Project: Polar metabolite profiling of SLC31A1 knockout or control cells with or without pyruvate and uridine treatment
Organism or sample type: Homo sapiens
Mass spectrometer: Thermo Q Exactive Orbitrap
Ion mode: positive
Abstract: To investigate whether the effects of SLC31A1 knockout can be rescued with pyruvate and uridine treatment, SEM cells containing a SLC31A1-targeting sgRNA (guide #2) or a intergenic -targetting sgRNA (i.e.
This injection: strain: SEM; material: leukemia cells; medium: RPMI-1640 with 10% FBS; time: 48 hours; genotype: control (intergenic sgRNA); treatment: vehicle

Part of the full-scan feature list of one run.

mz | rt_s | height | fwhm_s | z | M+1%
175.104 | 846 | 5.1e4 | 14 | - | -
313.143 | 846 | 4.8e4 | 406 | - | -
131.101 | 846 | 3.4e4 | 20 | - | -
259.075 | 846 | 3.4e4 | 25 | - | -
237.080 | 846 | 3.2e4 | 25 | - | -
96.081 | 846 | 3.0e4 | 51 | - | -
70.065 | 848 | 2.5e5 | 23 | - | -
184.130 | 848 | 1.8e5 | 23 | - | -
207.109 | 848 | 1.3e5 | 20 | - | -
253.096 | 848 | 1.2e5 | 25 | - | -
167.104 | 848 | 8.9e4 | 23 | - | -
75.075 | 848 | 6.3e4 | 20 | - | -
187.131 | 848 | 5.7e4 | 12 | - | -
219.109 | 848 | 5.6e4 | 22 | - | -
714.888 | 848 | 5.3e4 | 28 | - | -
371.211 | 848 | 4.2e4 | 15 | - | -
73.063 | 848 | 3.9e4 | 17 | - | -
127.050 | 848 | 3.6e4 | 110 | - | -
263.104 | 848 | 3.2e4 | 22 | - | -
122.084 | 848 | 3.2e4 | 26 | - | -
429.064 | 848 | 3.2e4 | 25 | - | -
115.050 | 848 | 3.1e4 | 235 | - | -
175.129 | 849 | 1.2e5 | 15 | - | -
218.186 | 849 | 8.3e4 | 57 | - | -
175.132 | 849 | 6.8e4 | 20 | - | -
235.056 | 849 | 3.8e4 | 22 | - | -
114.055 | 849 | 3.4e4 | 77 | - | -
371.314 | 849 | 2.9e4 | 225 | - | -
138.105 | 851 | 1.1e5 | 12 | - | -
175.182 | 851 | 9.0e4 | 12 | - | -
779.603 | 851 | 7.1e4 | 8 | - | -
186.196 | 851 | 6.2e4 | 356 | - | -
175.095 | 851 | 5.2e4 | 20 | - | -
779.693 | 851 | 4.1e4 | 20 | - | -
198.185 | 851 | 3.2e4 | 184 | - | -
185.139 | 851 | 3.0e4 | 17 | - | -
175.127 | 852 | 3.2e5 | 18 | - | -
185.136 | 852 | 8.1e4 | 18 | - | -
420.317 | 852 | 6.8e4 | 476 | - | -
175.142 | 852 | 4.6e4 | 22 | - | -
452.321 | 852 | 4.1e4 | 396 | - | -
248.124 | 852 | 4.0e4 | 77 | - | -
709.786 | 852 | 3.8e4 | 28 | - | -
110.060 | 852 | 3.1e4 | 130 | - | -
175.113 | 854 | 2.4e5 | 14 | - | -
521.063 | 854 | 8.3e4 | 17 | - | -
98.096 | 854 | 4.1e4 | 245 | - | -
393.289 | 854 | 3.6e4 | 367 | - | -
221.003 | 855 | 8.1e4 | 6 | - | -
185.119 | 857 | 6.7e4 | 28 | - | -
198.149 | 857 | 3.0e4 | 377 | - | -
170.118 | 861 | 4.3e4 | 419 | - | -
531.059 | 863 | 4.6e4 | 34 | - | -
210.196 | 865 | 5.7e4 | 382 | - | -
200.165 | 865 | 2.9e4 | 336 | - | -
88.076 | 866 | 3.3e5 | 45 | - | -
526.103 | 866 | 7.8e4 | 37 | - | -
227.212 | 869 | 2.9e4 | 129 | - | -
189.135 | 871 | 1.0e5 | 23 | - | -
221.003 | 871 | 9.1e4 | 6 | - | -
419.061 | 871 | 3.9e4 | 14 | - | -
83.060 | 872 | 3.8e5 | 48 | - | -
88.076 | 872 | 3.2e5 | 31 | - | -
202.119 | 872 | 3.7e4 | 53 | - | -
222.112 | 875 | 3.0e4 | 324 | - | -
456.937 | 880 | 9.8e4 | 19 | - | -
290.268 | 882 | 3.6e4 | 373 | - | -
228.232 | 883 | 2.9e4 | 327 | - | -
257.933 | 886 | 7.1e4 | 23 | - | -
190.119 | 886 | 6.3e4 | 42 | - | -
828.251 | 891 | 3.1e4 | 64 | - | -
118.086 | 896 | 3.6e5 | 95 | - | -
129.066 | 896 | 6.5e4 | 107 | - | -
311.178 | 896 | 4.9e4 | 346 | - | -
152.047 | 897 | 1.8e5 | 613 | - | -
505.063 | 899 | 5.2e4 | 14 | - | -
245.194 | 900 | 2.9e4 | 234 | - | -
221.113 | 903 | 3.4e4 | 47 | - | -
184.181 | 905 | 1.8e5 | 591 | - | -
498.108 | 906 | 5.2e4 | 31 | - | -
798.992 | 906 | 4.0e4 | 31 | - | -
185.092 | 910 | 4.1e5 | 6 | 1 | 9
221.003 | 910 | 3.1e5 | 6 | - | -
242.985 | 910 | 2.2e5 | 8 | - | -
440.942 | 910 | 2.2e5 | 11 | - | -
249.108 | 910 | 1.4e5 | 8 | - | -
234.918 | 910 | 1.2e5 | 6 | - | -
143.081 | 910 | 5.8e4 | 19 | - | -
231.097 | 910 | 5.8e4 | 8 | - | -
201.087 | 910 | 5.3e4 | 11 | - | -
186.076 | 910 | 3.9e4 | 121 | - | -
132.077 | 910 | 3.3e4 | 12 | - | -
211.019 | 910 | 3.0e4 | 14 | - | -
206.055 | 910 | 3.0e4 | 158 | - | -
102.055 | 911 | 2.8e5 | 26 | - | -
828.084 | 913 | 3.3e4 | 22 | - | -
88.076 | 917 | 2.8e5 | 22 | - | -
212.164 | 917 | 3.6e4 | 283 | - | -
83.060 | 919 | 2.9e5 | 109 | - | -
113.107 | 919 | 2.6e5 | 20 | - | -
156.149 | 919 | 2.9e4 | 331 | - | -
142.948 | 925 | 6.9e4 | 199 | - | -
710.359 | 927 | 3.2e4 | 26 | - | -
277.200 | 930 | 3.2e4 | 315 | - | -
221.003 | 931 | 1.7e5 | 6 | - | -
440.942 | 931 | 1.4e5 | 11 | - | -
242.985 | 931 | 1.0e5 | 6 | - | -
189.087 | 931 | 8.0e4 | 16 | - | -
249.108 | 931 | 7.6e4 | 8 | - | -
445.977 | 931 | 4.9e4 | 29 | - | -
201.087 | 931 | 3.8e4 | 11 | - | -
119.081 | 931 | 3.1e4 | 57 | - | -
154.044 | 933 | 6.4e4 | 471 | - | -
172.133 | 936 | 1.3e5 | 417 | - | -
828.251 | 936 | 3.0e4 | 14 | - | -
88.076 | 939 | 2.7e5 | 16 | - | -
139.018 | 948 | 7.9e4 | 402 | - | -
113.107 | 950 | 2.4e5 | 96 | - | -
141.051 | 953 | 3.8e4 | 146 | - | -
206.113 | 956 | 9.1e4 | 30 | - | -
236.124 | 956 | 6.0e4 | 28 | - | -
220.925 | 956 | 3.0e4 | 138 | - | -
97.991 | 958 | 3.0e4 | 310 | - | -
163.075 | 959 | 3.1e4 | 364 | - | -
552.101 | 962 | 3.9e4 | 20 | - | -
119.090 | 962 | 2.9e4 | 151 | - | -
280.983 | 967 | 4.8e4 | 185 | - | -
221.003 | 970 | 1.2e5 | 6 | - | -
242.985 | 970 | 6.7e4 | 8 | - | -
88.076 | 972 | 2.8e5 | 29 | - | -
146.092 | 976 | 8.4e4 | 45 | - | -
180.044 | 978 | 9.0e4 | 339 | - | -
162.087 | 978 | 6.7e4 | 50 | - | -
166.064 | 978 | 6.2e4 | 202 | - | -
88.076 | 981 | 2.8e5 | 16 | - | -
334.960 | 981 | 3.3e4 | 112 | - | -
352.970 | 981 | 3.3e4 | 131 | - | -
144.077 | 981 | 2.9e4 | 44 | - | -
367.092 | 983 | 3.1e4 | 107 | - | -
353.954 | 983 | 3.0e4 | 109 | - | -
351.936 | 989 | 1.1e5 | 115 | - | -
256.983 | 990 | 3.6e4 | 117 | - | -
311.944 | 992 | 3.2e4 | 110 | - | -
709.929 | 995 | 2.9e4 | 65 | - | -
400.886 | 997 | 5.2e4 | 138 | - | -
88.076 | 1000 | 2.8e5 | 53 | - | -
111.092 | 1000 | 2.3e5 | 45 | - | -
158.165 | 1000 | 1.9e5 | 108 | - | -
89.107 | 1000 | 1.6e5 | 126 | - | -
163.071 | 1000 | 1.4e5 | 31 | - | -
274.994 | 1000 | 8.3e4 | 117 | - | -
122.006 | 1000 | 3.4e4 | 148 | - | -
346.981 | 1001 | 4.1e4 | 128 | - | -
293.004 | 1003 | 4.1e4 | 117 | - | -
322.909 | 1006 | 6.1e4 | 177 | - | -
165.106 | 1006 | 5.8e4 | 45 | - | -
185.165 | 1006 | 3.5e4 | 368 | - | -
182.077 | 1007 | 1.2e5 | 199 | - | -
440.942 | 1007 | 3.7e4 | 33 | - | -
304.899 | 1007 | 3.6e4 | 152 | - | -
370.980 | 1009 | 2.9e4 | 134 | - | -
375.936 | 1011 | 8.9e4 | 117 | - | -
163.033 | 1011 | 3.0e4 | 148 | - | -
140.959 | 1012 | 3.4e4 | 146 | - | -
159.149 | 1014 | 5.1e4 | 290 | - | -
278.902 | 1014 | 3.6e4 | 151 | - | -
390.876 | 1014 | 3.2e4 | 109 | - | -
143.040 | 1017 | 1.8e5 | 146 | - | -
375.902 | 1018 | 2.9e4 | 67 | - | -
239.027 | 1020 | 4.5e4 | 110 | - | -
83.060 | 1021 | 2.4e5 | 8 | - | -
221.017 | 1021 | 7.3e4 | 142 | - | -
118.086 | 1023 | 3.2e5 | 61 | - | -
111.092 | 1023 | 2.2e5 | 8 | - | -
89.107 | 1023 | 1.3e5 | 8 | - | -
244.932 | 1025 | 4.5e4 | 140 | - | -
75.055 | 1028 | 5.4e4 | 95 | - | -
197.017 | 1031 | 9.6e4 | 121 | - | -
709.785 | 1031 | 3.5e4 | 6 | - | -
144.927 | 1032 | 2.5e5 | 53 | - | -
393.946 | 1032 | 7.6e4 | 106 | - | -
198.001 | 1032 | 5.1e4 | 118 | - | -
89.107 | 1034 | 1.5e5 | 75 | - | -
297.959 | 1034 | 9.3e4 | 110 | - | -
378.899 | 1034 | 5.6e4 | 115 | - | -
273.960 | 1034 | 5.3e4 | 90 | - | -
135.076 | 1035 | 9.2e4 | 34 | - | -
166.084 | 1035 | 3.6e4 | 31 | - | -
344.891 | 1035 | 3.6e4 | 75 | - | -
165.080 | 1037 | 3.9e4 | 27 | - | -
237.993 | 1037 | 3.0e4 | 61 | - | -
452.880 | 1039 | 7.5e4 | 101 | - | -
374.902 | 1040 | 1.9e5 | 76 | - | -
418.892 | 1042 | 4.5e4 | 62 | - | -
298.993 | 1042 | 3.0e4 | 106 | - | -
165.094 | 1043 | 3.0e4 | 23 | - | -
315.969 | 1045 | 7.4e4 | 89 | - | -
438.840 | 1045 | 6.4e4 | 53 | - | -
179.060 | 1045 | 6.1e4 | 87 | - | -
137.050 | 1045 | 3.7e4 | 81 | - | -
